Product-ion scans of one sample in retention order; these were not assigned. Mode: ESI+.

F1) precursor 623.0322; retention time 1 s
[540.0049, 100%] [623.0313, 86%] [477.9893, 41%] [558.0183, 34%] [475.9926, 24%] [393.9694, 23%] [455.9870, 21%] [413.9766, 15%] [415.9711, 15%] [331.9540, 12%] [541.0067, 11%] [351.9591, 9%] [289.9435, 7%] [457.9806, 7%] [287.9460, 5%] [478.9914, 5%] [125.9951, 5%] [353.9546, 5%] [559.0203, 5%] [395.9679, 5%] [373.9642, 4%] [329.9553, 4%]

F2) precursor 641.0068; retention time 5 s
[602.0150, 100%] [603.0295, 14%] [537.9996, 11%] [601.8872, 11%] [331.2358, 10%] [518.0169, 10%] [376.9199, 9%] [455.9966, 9%]

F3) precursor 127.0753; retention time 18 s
[127.0760, 100%] [110.0472, 12%] [101.1183, 5%]

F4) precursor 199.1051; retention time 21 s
[139.0753, 100%] [127.0761, 84%] [131.0217, 13%] [153.0968, 11%] [149.0316, 11%] [151.0733, 10%] [97.0570, 9%] [172.9919, 7%] [140.0719, 6%] [110.0452, 6%] [170.9693, 6%] [140.0880, 6%] [179.0430, 5%] [149.9843, 5%] [147.0020, 5%] [139.0256, 5%] [111.0707, 5%] [133.0162, 4%] [193.0849, 4%]

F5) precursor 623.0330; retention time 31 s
[540.0072, 100%] [623.0319, 94%] [477.9910, 41%] [558.0190, 38%] [475.9940, 25%] [393.9693, 22%] [455.9876, 21%] [413.9749, 16%] [415.9742, 13%] [331.9563, 13%] [541.0119, 12%] [351.9601, 9%] [289.9427, 8%] [457.9814, 7%] [353.9543, 6%] [269.9396, 5%] [478.9861, 5%] [329.9589, 5%] [395.9627, 5%] [373.9608, 5%] [311.9478, 4%] [559.0261, 4%]

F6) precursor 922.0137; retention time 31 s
[922.0178, 100%] [352.9222, 5%]

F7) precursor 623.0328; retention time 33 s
[540.0067, 100%] [623.0323, 91%] [477.9894, 42%] [558.0163, 34%] [475.9945, 26%] [455.9884, 23%] [393.9707, 22%] [413.9756, 16%] [415.9735, 15%] [331.9543, 13%] [541.0110, 13%] [351.9600, 10%] [289.9430, 9%] [269.9363, 6%] [457.9895, 5%] [353.9543, 5%] [291.9398, 5%] [290.9285, 5%] [349.9603, 4%] [395.9649, 4%] [125.9964, 4%] [311.9448, 4%]

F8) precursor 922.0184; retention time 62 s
[922.0164, 100%] [589.9921, 4%]

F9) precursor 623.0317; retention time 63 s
[540.0064, 100%] [623.0325, 89%] [477.9896, 37%] [558.0176, 33%] [393.9710, 24%] [475.9939, 23%] [455.9861, 20%] [413.9767, 15%] [541.0052, 12%] [415.9705, 12%] [331.9523, 10%] [351.9566, 9%] [289.9428, 7%] [457.9819, 6%] [353.9576, 5%] [333.9491, 5%] [395.9664, 5%] [478.9760, 5%] [559.0176, 5%] [269.9376, 4%] [125.9943, 4%] [373.9638, 4%]

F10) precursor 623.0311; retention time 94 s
[540.0054, 100%] [623.0314, 93%] [477.9893, 44%] [558.0165, 34%] [393.9703, 25%] [475.9931, 24%] [455.9871, 22%] [413.9786, 16%] [415.9717, 14%] [331.9532, 14%] [541.0057, 11%] [351.9597, 9%] [289.9417, 8%] [457.9844, 6%] [287.9481, 6%] [395.9651, 5%] [353.9543, 5%] [311.9460, 5%] [329.9572, 5%] [333.9480, 5%] [478.9914, 5%] [559.0207, 4%]

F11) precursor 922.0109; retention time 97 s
[922.0190, 100%] [644.0087, 5%] [387.4578, 5%] [437.2253, 4%]

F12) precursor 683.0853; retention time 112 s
[622.0280, 100%] [623.0312, 12%] [539.9991, 11%] [621.9370, 8%] [621.9009, 6%] [621.8450, 5%] [478.0017, 4%] [396.9825, 4%] [477.9552, 4%] [531.7849, 4%] [350.9383, 4%]

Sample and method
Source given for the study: animalia
Instrument: maXis
Preparation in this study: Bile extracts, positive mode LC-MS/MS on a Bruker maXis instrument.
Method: positive mode LC-MS/MS, maXis
Material: bile
Project: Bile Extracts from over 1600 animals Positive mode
